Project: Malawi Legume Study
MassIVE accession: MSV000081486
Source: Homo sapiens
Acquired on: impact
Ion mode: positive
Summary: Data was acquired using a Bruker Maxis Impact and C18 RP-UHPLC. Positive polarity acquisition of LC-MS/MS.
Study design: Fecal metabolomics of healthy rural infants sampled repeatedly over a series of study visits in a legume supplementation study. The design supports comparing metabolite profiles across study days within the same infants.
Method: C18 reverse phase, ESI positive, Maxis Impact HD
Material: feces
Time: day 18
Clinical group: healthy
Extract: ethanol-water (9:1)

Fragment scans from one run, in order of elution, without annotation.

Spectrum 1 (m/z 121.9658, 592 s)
peak 83.064 0.082
peak 121.967 1.000

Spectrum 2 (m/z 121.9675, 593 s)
peak 80.942 0.062
peak 121.965 1.000

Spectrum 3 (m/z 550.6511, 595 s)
peak 90.981 0.086
peak 115.110 0.083
peak 127.149 0.103
peak 158.963 0.103
peak 220.954 0.080
peak 226.948 0.089
peak 243.941 0.111
peak 245.085 0.094
peak 256.264 0.123
peak 277.045 0.091
peak 282.281 0.111
peak 298.347 1.000
peak 299.354 0.280
peak 334.960 0.103
peak 377.151 0.106
peak 415.987 0.091
peak 500.978 0.091
peak 503.228 0.089

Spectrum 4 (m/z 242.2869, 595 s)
peak 90.914 0.342
peak 90.980 1.000
peak 107.971 0.794
peak 171.069 0.329
peak 172.975 0.425
peak 175.028 0.233
peak 185.141 0.384
peak 190.988 0.520
peak 197.075 0.329
peak 199.001 0.520
peak 210.133 0.219
peak 239.881 0.288

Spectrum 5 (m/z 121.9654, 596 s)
peak 121.071 0.090
peak 121.966 1.000
peak 122.061 0.071
peak 122.075 0.138
peak 122.096 0.601

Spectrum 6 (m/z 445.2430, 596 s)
peak 90.979 0.121
peak 140.979 0.064
peak 158.963 0.188
peak 172.005 0.072
peak 180.076 0.089
peak 194.011 0.083
peak 195.062 0.070
peak 195.978 0.064
peak 208.889 0.134
peak 213.982 0.080
peak 217.107 0.067
peak 226.955 0.172
peak 331.958 0.172
peak 399.237 0.147
peak 399.941 0.172
peak 438.226 0.086
peak 443.341 1.000
peak 445.242 0.528

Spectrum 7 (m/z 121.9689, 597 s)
peak 100.948 0.044
peak 103.957 0.044
peak 105.070 0.083
peak 121.967 1.000

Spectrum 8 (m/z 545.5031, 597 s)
peak 175.037 0.082
peak 188.962 0.099
peak 191.019 0.082
peak 211.110 0.082
peak 227.959 0.115
peak 235.956 0.099
peak 243.934 0.197
peak 252.880 0.102
peak 254.054 0.109
peak 281.036 0.099
peak 298.350 0.191
peak 368.962 0.082
peak 371.003 0.112
peak 411.959 0.105
peak 422.892 0.082
peak 446.147 0.082
peak 476.132 0.105
peak 545.502 1.000

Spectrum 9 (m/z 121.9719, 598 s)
peak 103.956 1.000

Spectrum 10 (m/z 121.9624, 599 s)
peak 90.990 0.222
peak 95.062 0.126
peak 103.954 0.102
peak 121.965 1.000

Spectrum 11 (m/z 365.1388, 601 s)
peak 90.976 0.902
peak 104.006 0.053
peak 121.063 0.077
peak 124.088 0.056
peak 137.058 0.072
peak 158.963 0.414
peak 192.015 0.053
peak 193.085 0.066
peak 198.080 0.074
peak 226.951 0.791
peak 231.079 0.072
peak 243.093 0.074
peak 294.126 0.056
peak 309.145 0.064
peak 323.117 0.093
peak 363.189 0.093
peak 363.281 0.088
peak 365.136 1.000

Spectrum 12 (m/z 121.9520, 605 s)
peak 98.950 1.000

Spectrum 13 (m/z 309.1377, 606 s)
peak 87.977 0.512
peak 90.980 0.756
peak 108.985 0.683
peak 124.046 0.536
peak 137.060 0.439
peak 172.980 0.512
peak 175.001 0.561
peak 185.087 0.634
peak 193.078 0.634
peak 237.112 0.488
peak 242.019 0.488
peak 242.919 0.536
peak 247.257 0.634
peak 263.228 0.488
peak 270.125 0.732
peak 270.277 0.732
peak 307.119 0.732
peak 307.164 1.000

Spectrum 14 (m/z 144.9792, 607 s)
peak 103.958 0.013
peak 121.923 0.019
peak 121.966 1.000
peak 122.968 0.029
peak 123.962 0.071
peak 131.962 0.132
peak 144.981 0.238

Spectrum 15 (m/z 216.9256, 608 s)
peak 80.950 0.991
peak 82.945 0.248
peak 90.976 1.000
peak 131.063 0.186
peak 133.988 0.168
peak 148.005 0.186
peak 148.937 0.327
peak 149.018 0.248
peak 150.997 0.301
peak 159.092 0.186
peak 175.121 0.425
peak 201.073 0.195

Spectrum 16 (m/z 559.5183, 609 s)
peak 80.944 0.052
peak 122.983 0.048
peak 147.123 0.048
peak 158.963 0.235
peak 181.081 0.064
peak 190.018 0.108
peak 197.957 0.056
peak 204.984 0.052
peak 226.951 0.054
peak 257.019 0.056
peak 281.298 0.066
peak 317.893 0.054
peak 354.313 0.056
peak 516.968 0.080
peak 536.864 0.056
peak 556.391 0.072
peak 557.384 0.076
peak 559.517 1.000

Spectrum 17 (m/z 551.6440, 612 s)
peak 80.951 0.131
peak 148.935 0.099
peak 158.966 0.090
peak 187.112 0.073
peak 193.075 0.081
peak 193.162 0.119
peak 268.987 0.070
peak 272.089 0.128
peak 298.345 1.000
peak 299.337 0.230
peak 348.974 0.081
peak 426.977 0.070
peak 494.020 0.070
peak 506.919 0.070
peak 512.944 0.087
peak 548.374 0.128
peak 549.542 0.096
peak 549.884 0.070

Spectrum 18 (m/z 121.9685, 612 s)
peak 83.060 0.049
peak 121.966 1.000

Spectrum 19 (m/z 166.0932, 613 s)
peak 81.042 0.035
peak 83.061 0.062
peak 84.050 0.034
peak 123.080 0.035
peak 124.088 1.000
peak 125.084 0.059
peak 148.064 0.030
peak 148.087 0.035

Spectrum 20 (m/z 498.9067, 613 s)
peak 80.949 0.094
peak 90.978 0.141
peak 100.109 0.059
peak 140.070 0.052
peak 158.963 0.163
peak 179.066 0.057
peak 222.998 0.061
peak 226.953 1.000
peak 362.925 0.091
peak 364.940 0.078
peak 365.085 0.059
peak 367.125 0.057
peak 400.054 0.072
peak 431.306 0.052
peak 451.410 0.050
peak 495.574 0.078
peak 496.342 0.104
peak 496.580 0.057

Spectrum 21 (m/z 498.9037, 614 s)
peak 79.048 0.068
peak 90.975 0.163
peak 158.964 0.482
peak 170.022 0.093
peak 181.084 0.060
peak 226.952 1.000
peak 228.969 0.065
peak 233.030 0.070
peak 252.870 0.065
peak 260.959 0.058
peak 317.879 0.065
peak 361.021 0.138
peak 362.930 0.158
peak 425.188 0.058
peak 430.897 0.073
peak 457.275 0.116
peak 461.035 0.070
peak 496.366 0.070

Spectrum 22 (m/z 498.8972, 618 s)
peak 87.050 0.094
peak 90.978 0.447
peak 128.997 0.058
peak 158.962 0.456
peak 163.000 0.090
peak 182.961 0.065
peak 195.970 0.081
peak 211.094 0.056
peak 213.984 0.067
peak 226.950 1.000
peak 228.930 0.058
peak 294.944 0.173
peak 317.871 0.090
peak 333.107 0.056
peak 385.119 0.061
peak 466.487 0.079
peak 496.575 0.061
peak 497.228 0.056

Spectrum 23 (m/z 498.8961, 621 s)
peak 90.977 0.425
peak 92.967 0.064
peak 157.080 0.049
peak 158.963 0.242
peak 162.905 0.053
peak 204.839 0.082
peak 218.014 0.051
peak 226.861 0.070
peak 226.952 1.000
peak 227.954 0.226
peak 237.111 0.051
peak 294.959 0.066
peak 295.025 0.051
peak 314.909 0.051
peak 362.926 0.216
peak 434.960 0.051
peak 451.005 0.062
peak 497.021 0.060

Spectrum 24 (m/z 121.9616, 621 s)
peak 80.942 0.080
peak 81.043 0.052
peak 94.065 0.052
peak 121.965 1.000

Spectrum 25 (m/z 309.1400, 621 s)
peak 90.976 0.429
peak 122.083 0.469
peak 135.070 0.449
peak 170.000 0.592
peak 174.932 0.531
peak 174.998 0.408
peak 175.037 0.408
peak 190.015 0.551
peak 194.087 0.633
peak 206.986 0.429
peak 213.137 0.388
peak 226.950 0.510
peak 239.090 0.429
peak 307.155 1.000
peak 307.241 0.572

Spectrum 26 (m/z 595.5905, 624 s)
peak 90.978 0.217
peak 132.989 0.166
peak 158.963 0.227
peak 222.975 0.102
peak 226.951 1.000
peak 255.101 0.105
peak 259.121 0.093
peak 294.941 0.109
peak 300.957 0.128
peak 306.901 0.086
peak 328.323 0.093
peak 352.897 0.086
peak 368.947 0.268
peak 381.367 0.089
peak 386.975 0.134
peak 426.074 0.099
peak 504.914 0.128
peak 593.422 0.144

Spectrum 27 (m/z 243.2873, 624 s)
peak 85.100 1.000
peak 90.977 0.307
peak 107.969 0.947
peak 108.946 0.213
peak 158.990 0.360

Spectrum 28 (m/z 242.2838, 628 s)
peak 85.092 0.060
peak 90.976 0.042
peak 105.071 0.044
peak 107.968 0.042
peak 148.089 0.033
peak 152.965 0.049
peak 173.984 0.039
peak 195.967 0.051
peak 216.206 0.040
peak 242.282 1.000

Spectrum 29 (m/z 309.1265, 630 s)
peak 90.980 0.079
peak 107.959 0.079
peak 152.965 0.090
peak 163.004 0.066
peak 163.074 0.058
peak 172.976 0.111
peak 184.054 0.063
peak 205.122 0.061
peak 209.125 0.090
peak 223.122 0.124
peak 240.943 0.058
peak 242.073 0.061
peak 263.953 0.103
peak 272.186 0.103
peak 307.146 0.132
peak 307.187 0.087
peak 307.224 0.079
peak 309.130 1.000

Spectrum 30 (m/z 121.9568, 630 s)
peak 82.068 1.000

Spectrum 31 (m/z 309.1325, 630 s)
peak 90.977 0.051
peak 158.969 0.085
peak 166.092 0.048
peak 224.121 0.056
peak 241.035 0.045
peak 244.031 0.079
peak 248.175 0.048
peak 269.987 0.054
peak 307.184 0.056
peak 309.132 1.000
